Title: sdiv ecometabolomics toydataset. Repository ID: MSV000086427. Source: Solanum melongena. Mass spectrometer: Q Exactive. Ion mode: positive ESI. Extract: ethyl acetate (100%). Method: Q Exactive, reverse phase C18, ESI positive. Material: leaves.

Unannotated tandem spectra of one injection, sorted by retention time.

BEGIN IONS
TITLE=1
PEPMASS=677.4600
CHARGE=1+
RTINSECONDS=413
91.973 4
253.106 6
407.279 6
519.367 100
573.415 10
631.424 7
677.465 72
END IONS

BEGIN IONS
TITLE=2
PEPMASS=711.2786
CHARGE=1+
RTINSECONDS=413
507.344 6
643.292 100
665.274 21
END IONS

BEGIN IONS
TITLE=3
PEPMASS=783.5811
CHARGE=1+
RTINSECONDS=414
81.071 2
118.142 2
119.086 2
147.118 2
261.147 10
327.193 4
345.204 2
359.801 2
411.254 7
509.323 3
527.333 7
574.523 2
578.569 2
583.434 12
667.496 15
751.550 7
765.561 4
783.580 100
END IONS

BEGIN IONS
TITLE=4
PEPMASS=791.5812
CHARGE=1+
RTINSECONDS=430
73.046 2
81.071 4
95.086 4
149.892 3
214.179 3
258.985 3
291.250 3
349.199 4
351.214 14
367.210 15
377.988 6
791.580 100
END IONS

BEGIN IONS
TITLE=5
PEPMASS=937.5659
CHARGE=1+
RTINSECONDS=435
132.065 2
147.979 2
377.992 2
378.033 3
433.207 3
493.226 7
494.232 29
495.238 4
507.242 3
526.259 17
539.225 6
549.248 3
553.245 14
554.255 14
567.266 4
609.275 7
627.282 3
640.290 12
669.291 3
920.568 3
937.571 100
END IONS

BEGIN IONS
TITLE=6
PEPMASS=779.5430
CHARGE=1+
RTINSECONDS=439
107.087 4
141.025 4
147.042 19
223.061 3
318.180 16
370.260 4
389.172 3
465.983 4
779.543 100
END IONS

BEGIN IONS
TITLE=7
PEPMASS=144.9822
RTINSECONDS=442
62.930 23
100.076 10
103.956 5
121.966 100
144.982 6
END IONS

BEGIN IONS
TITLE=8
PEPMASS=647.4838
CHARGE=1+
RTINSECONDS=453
61.048 4
90.030 5
100.869 5
138.029 8
158.026 6
198.050 6
211.058 7
378.008 5
378.048 5
394.268 6
407.277 26
507.362 5
518.394 29
559.396 76
629.473 32
647.484 100
END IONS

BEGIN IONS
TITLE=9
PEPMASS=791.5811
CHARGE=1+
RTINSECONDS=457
207.099 26
218.795 3
377.979 6
397.695 3
519.052 4
631.470 12
676.312 4
698.585 4
776.509 4
791.581 100
END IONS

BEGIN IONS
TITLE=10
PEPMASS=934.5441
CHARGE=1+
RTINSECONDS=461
377.976 5
378.020 5
418.177 4
443.185 7
445.201 4
457.207 4
458.211 91
486.241 5
518.234 27
546.262 12
565.295 3
633.270 4
659.283 17
861.519 6
901.548 100
934.547 24
END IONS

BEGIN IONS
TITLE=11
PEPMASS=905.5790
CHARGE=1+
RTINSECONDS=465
93.071 5
104.847 4
163.177 5
500.718 5
507.239 8
567.260 71
595.255 8
626.273 27
627.281 67
889.843 5
905.581 100
END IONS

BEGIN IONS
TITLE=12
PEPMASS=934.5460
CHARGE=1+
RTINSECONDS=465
69.905 5
76.974 5
194.218 5
285.167 5
378.002 12
378.045 9
378.100 5
431.186 9
458.212 24
519.239 35
659.287 94
901.548 100
934.543 54
END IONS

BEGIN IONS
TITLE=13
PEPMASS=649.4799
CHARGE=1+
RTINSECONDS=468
123.951 3
142.163 2
165.127 2
180.928 3
346.041 3
377.979 4
378.021 4
396.146 3
468.358 14
514.094 3
519.366 11
550.797 3
632.006 3
649.482 100
END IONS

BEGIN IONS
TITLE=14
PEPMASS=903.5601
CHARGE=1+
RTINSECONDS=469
93.125 2
348.223 2
377.973 2
378.013 3
446.174 8
447.182 8
448.191 8
460.185 2
461.193 2
475.213 4
476.215 2
477.228 2
504.575 2
519.203 2
533.258 3
533.916 2
535.240 2
536.237 3
549.248 4
623.563 2
690.289 2
825.525 3
843.548 4
874.521 10
885.557 13
903.560 100
END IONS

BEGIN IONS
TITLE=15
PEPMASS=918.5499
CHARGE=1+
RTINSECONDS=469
70.094 2
81.071 2
259.174 2
259.871 2
445.164 14
446.174 3
447.182 3
459.183 33
473.194 12
475.214 12
489.230 7
501.194 20
519.240 3
531.244 2
533.215 14
535.237 2
561.214 16
591.266 3
676.291 45
885.551 4
886.526 3
900.547 3
918.551 100
END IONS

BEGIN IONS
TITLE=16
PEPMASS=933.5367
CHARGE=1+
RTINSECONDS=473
100.120 3
139.881 2
311.025 2
370.820 3
428.743 2
434.211 5
447.221 3
474.205 11
481.490 2
489.191 10
490.196 4
491.247 8
500.187 3
501.232 3
505.224 14
517.227 26
518.225 5
520.248 3
521.252 3
529.223 4
532.209 13
533.251 4
545.217 11
548.245 3
549.243 4
559.232 4
577.247 16
605.242 11
618.248 5
915.524 42
933.536 100
END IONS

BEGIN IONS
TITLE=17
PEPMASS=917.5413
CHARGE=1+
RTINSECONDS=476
289.686 2
378.005 5
378.050 4
417.211 4
445.207 8
446.209 7
448.224 4
459.177 3
473.195 17
474.206 74
475.215 18
487.216 12
501.191 5
506.233 25
519.197 15
529.230 3
533.215 21
534.225 15
547.237 8
561.253 11
588.240 3
589.246 9
607.261 3
619.638 2
620.265 12
649.263 4
885.557 4
899.529 9
917.542 100
END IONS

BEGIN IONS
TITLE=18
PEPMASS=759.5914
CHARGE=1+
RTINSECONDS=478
81.071 2
95.086 4
107.086 3
109.102 2
244.178 2
313.889 3
317.210 10
335.220 52
377.950 4
377.998 4
759.591 100
END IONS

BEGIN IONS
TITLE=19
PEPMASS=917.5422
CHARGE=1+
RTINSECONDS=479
101.139 3
108.874 3
262.079 4
377.980 4
378.022 7
459.218 6
473.191 4
474.203 8
475.214 6
487.215 64
501.228 32
529.225 45
533.221 4
561.252 5
589.245 100
899.531 6
917.539 64
END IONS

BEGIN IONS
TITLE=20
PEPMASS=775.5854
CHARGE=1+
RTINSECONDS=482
105.069 5
147.117 8
149.131 4
195.099 16
251.126 18
302.075 4
351.212 7
353.228 5
378.013 7
378.053 7
437.159 4
619.465 18
675.490 11
775.583 100
END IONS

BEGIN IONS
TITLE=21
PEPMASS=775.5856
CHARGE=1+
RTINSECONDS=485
173.874 4
195.100 4
251.126 23
335.218 6
378.021 7
378.062 5
619.469 8
675.493 20
715.533 6
726.414 5
775.581 100
END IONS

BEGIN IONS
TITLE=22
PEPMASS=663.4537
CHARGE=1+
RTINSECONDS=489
57.071 19
147.117 4
251.047 4
327.078 42
383.141 43
439.204 53
495.266 100
551.330 27
607.392 37
663.454 44
END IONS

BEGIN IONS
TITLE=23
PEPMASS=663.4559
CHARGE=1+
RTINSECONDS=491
57.071 27
251.048 5
327.078 57
383.141 48
439.204 55
495.267 100
551.330 41
607.392 82
663.455 93
END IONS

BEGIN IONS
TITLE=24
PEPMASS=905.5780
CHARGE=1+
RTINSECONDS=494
67.074 3
85.907 2
154.120 2
212.758 3
318.879 2
378.022 3
378.065 4
418.035 3
433.241 3
459.218 5
460.225 3
461.233 13
473.233 4
517.261 3
533.254 14
593.276 9
827.549 3
845.552 3
905.576 100
END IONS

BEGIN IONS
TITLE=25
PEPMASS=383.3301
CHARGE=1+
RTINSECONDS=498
67.055 7
69.071 13
79.055 8
81.070 61
84.961 6
93.070 13
95.086 53
97.101 8
105.070 12
107.086 40
109.102 49
119.086 24
121.101 28
123.117 7
131.085 8
133.102 7
135.117 29
137.097 7
147.117 14
149.133 24
159.116 29
161.133 11
163.148 26
173.132 10
174.091 22
177.163 8
187.147 13
189.163 9
191.179 9
201.163 6
203.179 23
215.180 9
338.341 14
365.318 49
378.016 8
383.329 100
END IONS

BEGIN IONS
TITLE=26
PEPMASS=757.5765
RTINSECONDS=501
58.960 3
71.094 3
78.970 4
93.071 4
95.086 5
109.101 3
317.209 91
355.650 3
377.318 4
378.000 5
510.245 4
563.148 4
725.549 34
757.574 100
END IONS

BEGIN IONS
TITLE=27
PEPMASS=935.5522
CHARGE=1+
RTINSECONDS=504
91.972 2
277.333 2
405.207 1
420.234 7
421.242 5
433.240 7
447.217 2
448.266 2
452.224 2
461.239 5
465.234 12
475.209 2
493.216 2
493.269 2
503.246 22
504.254 7
507.281 3
521.258 2
534.271 9
535.274 2
551.265 8
579.261 14
638.274 2
679.711 2
831.548 2
917.535 2
935.554 100
END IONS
